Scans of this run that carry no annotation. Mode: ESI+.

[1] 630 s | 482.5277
mz	Intensity
83.0804	133
101.0616	176
148.1051	164
182.1893	114
184.8858	183
254.2825	362
258.2766	114
260.1576	145
278.1840	162
282.3149	352
286.3193	129
326.3021	150
336.3625	119
381.3997	143
440.3900	133
464.5288	338
480.5080	248
482.5266	1000

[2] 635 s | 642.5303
mz	Intensity
101.0716	216
104.0024	203
125.0922	179
133.0886	173
155.1866	179
167.1055	205
171.1018	256
213.1202	192
220.2098	171
227.1275	283
229.1394	240
283.2574	293
293.2132	355
313.2733	1000
314.2648	264
335.2160	261
508.5552	224
605.4728	323

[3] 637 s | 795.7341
mz	Intensity
164.9897	87
166.1126	83
184.0741	417
195.0077	107
244.0158	99
249.2103	83
258.1512	88
260.1639	1000
261.1651	83
286.1840	168
288.1982	380
421.2424	87
459.2498	86
536.5746	112
653.5470	99
656.5573	101
738.5402	158
739.5596	82

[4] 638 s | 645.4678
mz	Intensity
99.1162	75
104.0020	79
131.1096	79
176.0696	72
206.8944	74
209.1537	71
269.1694	64
299.1913	75
313.2707	137
327.1801	64
333.2021	117
337.1284	73
350.2399	80
355.9175	63
467.3799	129
507.3980	64
642.4460	67
645.4669	1000

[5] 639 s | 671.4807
mz	Intensity
100.0443	67
111.1155	56
119.0808	69
247.2417	67
253.1783	67
266.2500	56
277.2130	96
282.1851	68
333.1955	58
336.2140	59
339.2821	148
341.2791	85
493.3869	71
533.3979	56
633.5167	57
669.4648	67
669.6365	89
671.4822	1000

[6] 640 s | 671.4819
mz	Intensity
135.0841	56
170.0501	54
210.0720	54
227.1243	57
265.1020	54
282.2774	60
283.2660	65
298.2229	64
313.0755	58
333.2071	161
335.2154	79
389.2268	62
390.2350	57
493.3770	59
621.5186	57
668.6625	55
669.4930	98
671.4843	1000

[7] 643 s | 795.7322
mz	Intensity
80.9811	99
109.1033	90
167.9778	126
184.0709	260
200.9904	93
260.1650	1000
261.1673	172
286.1815	125
288.1923	248
604.5338	119
606.5456	108
655.5723	108
725.5650	113
734.4662	100
735.4681	93
735.5168	143
738.5461	205
739.5472	99

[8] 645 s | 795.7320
mz	Intensity
99.0809	79
140.0739	71
175.1349	92
184.0721	228
195.0003	111
258.1494	115
260.1640	1000
261.1657	203
286.1748	78
288.1958	230
289.1984	73
389.3093	73
606.5524	117
669.5582	79
738.4985	91
739.5676	77
756.5294	75
793.5950	88

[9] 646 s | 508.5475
mz	Intensity
105.0676	47
107.0863	42
179.1116	57
220.8685	42
232.0134	37
254.2888	71
256.2621	129
256.2962	87
265.1289	41
284.2943	169
295.0912	43
371.1703	42
403.0513	51
443.4707	38
491.9481	48
492.5434	52
506.3673	38
508.5495	1000

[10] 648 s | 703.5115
mz	Intensity
117.0569	168
124.1202	129
125.0098	168
140.1189	127
184.0734	1000
215.1627	155
233.0289	178
239.1621	133
264.8474	142
299.3063	133
331.1852	151
339.2962	456
355.0684	148
364.2750	133
365.3453	140
561.4968	131
701.5438	297
703.5087	709

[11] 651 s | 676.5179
mz	Intensity
85.1058	362
123.1101	372
125.0899	314
158.9612	372
233.0349	404
241.0564	351
287.2522	314
336.2196	335
391.2514	596
568.5623	303
615.5012	330
672.4911	553
673.1467	457
673.4948	696
673.6549	378
674.5107	1000
674.6430	590
676.5122	739

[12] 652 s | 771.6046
mz	Intensity
120.9664	193
125.0828	139
144.0828	153
166.0559	146
177.1927	139
184.0721	1000
185.0748	148
195.0007	232
260.1624	584
261.1641	230
331.3071	141
630.5612	169
641.5022	172
643.5186	144
647.8800	146
725.5273	181
757.5405	169
767.5585	146

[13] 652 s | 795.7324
mz	Intensity
119.0782	145
155.1789	130
164.0078	147
184.0694	412
192.1060	137
195.0024	128
260.1647	1000
261.1666	234
263.2089	157
286.1776	329
287.1857	141
288.1935	184
623.5325	139
653.5645	207
675.7288	137
737.4798	149
738.5436	178
792.5936	145

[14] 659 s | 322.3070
mz	Intensity
97.0521	116
109.0821	104
111.0627	183
111.1179	91
114.9452	104
124.0759	140
178.9564	142
180.1337	106
184.0959	92
228.1256	106
237.1147	104
238.1167	104
239.1331	106
240.8423	98
251.0736	87
294.2705	89
320.1643	91
322.3095	1000

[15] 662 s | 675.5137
mz	Intensity
80.9471	186
135.1188	174
147.0110	180
169.1958	157
172.9738	186
184.0748	166
227.1424	169
249.1063	149
264.2655	229
284.2875	203
292.3002	160
319.2115	149
440.4020	169
567.4094	151
672.4819	306
673.5002	237
673.6044	292
675.5089	1000

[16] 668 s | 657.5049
mz	Intensity
87.9757	133
89.0624	112
245.2251	114
266.2820	112
319.2256	159
320.2356	131
372.8222	125
375.2429	151
393.1549	131
445.2802	131
549.3307	120
588.5348	185
589.4444	122
591.4877	120
613.2662	125
655.4876	1000
655.9409	161
657.5039	769

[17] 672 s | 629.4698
mz	Intensity
111.1176	46
113.0707	59
123.0783	40
216.9257	45
217.1629	51
244.2160	44
282.2686	40
291.1862	45
299.1285	40
311.1776	53
317.2032	43
374.2426	45
383.2669	43
399.8975	46
511.3463	46
562.2947	43
588.5338	48
629.4697	1000

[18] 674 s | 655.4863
mz	Intensity
107.0999	68
163.1402	86
177.1602	95
184.0740	91
226.9455	94
239.1327	82
251.1645	85
260.1603	81
261.1945	80
261.2257	75
282.2762	123
296.9324	76
302.2033	71
345.2163	82
353.2626	93
475.0121	77
519.0215	85
655.4862	1000

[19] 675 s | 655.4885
mz	Intensity
147.1123	50
159.1162	50
211.2378	41
243.2087	50
263.1509	49
282.3068	44
287.0089	41
310.2961	45
335.2483	41
339.2567	50
339.2906	57
351.2681	49
353.2754	43
373.2325	45
437.1915	42
438.9931	45
617.5063	63
655.4890	1000

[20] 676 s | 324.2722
mz	Intensity
99.0144	117
99.0292	113
112.0216	144
113.0275	134
122.0715	123
157.0725	125
168.0687	97
171.0298	111
187.1225	119
188.0754	103
207.0704	138
213.0834	107
216.1470	115
255.1300	97
266.1678	111
279.2239	117
282.1380	144
324.2719	1000

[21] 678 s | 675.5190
mz	Intensity
147.1131	166
150.1400	203
179.1414	160
184.0758	163
199.0794	194
233.0508	157
233.1782	160
270.1867	177
276.1532	314
333.2030	314
391.2444	191
403.3158	154
502.5078	157
507.4081	151
588.5544	151
672.4399	166
673.5020	1000
675.5157	660

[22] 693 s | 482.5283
mz	Intensity
80.9506	142
109.0968	123
126.1232	123
134.0165	140
148.0323	112
148.9407	138
160.0352	108
176.0642	131
254.2832	127
258.2752	140
283.3430	105
286.3053	131
315.2001	120
341.1778	112
464.5168	353
465.5189	213
480.5472	264
482.5276	1000

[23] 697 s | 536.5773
mz	Intensity
95.0820	78
110.0923	80
148.0090	84
168.0610	79
179.1440	91
224.0683	102
239.0951	97
262.2549	101
262.3082	102
264.2680	96
281.0539	111
282.2804	313
284.2984	176
285.2991	87
299.0669	80
494.5763	78
534.6170	94
536.5798	1000

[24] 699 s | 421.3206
mz	Intensity
145.0776	111
162.0464	93
169.0717	102
181.0724	121
190.1444	121
193.0721	111
195.0938	100
206.0828	123
207.0972	100
208.1038	106
211.0940	99
213.0887	119
216.9187	97
320.1544	93
320.2611	133
362.1833	119
379.2139	116
421.3176	1000

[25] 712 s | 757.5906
mz	Intensity
86.0989	146
109.0992	151
120.9645	132
184.0732	1000
185.0774	192
211.0619	167
228.1296	137
261.1622	144
277.2135	157
312.1941	157
334.1396	130
341.2373	139
475.3469	144
548.4834	153
573.5114	148
687.6257	141
755.6588	155
757.5999	472

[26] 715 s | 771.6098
mz	Intensity
80.0535	163
111.1161	171
124.9918	163
146.9822	332
164.0131	275
184.0731	801
195.0032	421
202.1672	181
218.9196	181
441.2496	202
553.6908	173
577.5263	163
601.5082	163
604.5298	161
692.5495	168
768.5742	168
769.5519	247
771.6138	1000

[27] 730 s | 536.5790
mz	Intensity
86.0973	169
157.1021	156
163.0958	135
193.1938	152
254.2864	120
255.0184	124
256.2727	143
264.2683	216
268.2976	167
282.1241	154
282.2795	180
283.1668	118
284.3321	208
299.2985	122
324.2903	208
331.2324	148
343.2422	124
536.5778	1000

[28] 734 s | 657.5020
mz	Intensity
120.0844	209
175.1500	162
176.0588	142
244.0270	134
245.0560	147
270.3118	162
279.1949	170
315.2945	186
319.2187	142
329.9940	144
333.9091	144
343.2141	144
346.2516	152
350.0126	162
388.3827	173
516.3536	167
655.5002	227
657.5039	1000

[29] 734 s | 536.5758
mz	Intensity
121.0995	162
121.8641	127
176.0675	123
213.0061	125
264.2645	188
267.1768	153
272.3223	127
281.2964	121
282.2773	175
282.3158	123
284.2665	157
299.3067	119
312.3330	116
336.3801	131
382.3614	166
392.1684	119
520.5657	134
536.5830	1000

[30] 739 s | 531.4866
mz	Intensity
90.9749	127
115.0779	101
132.9901	127
162.0462	119
165.1660	131
186.0547	101
191.0224	121
212.2275	105
226.9482	121
240.1467	92
241.2106	96
267.1783	103
353.0931	103
424.7955	107
424.9512	113
489.4069	99
491.5553	101
531.4846	1000

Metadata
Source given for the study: Homo sapiens
MS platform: maXis
Preparation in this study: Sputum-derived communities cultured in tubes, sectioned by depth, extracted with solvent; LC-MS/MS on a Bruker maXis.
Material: sputum culture section
Dataset: 3D WinCF Tubes
Repository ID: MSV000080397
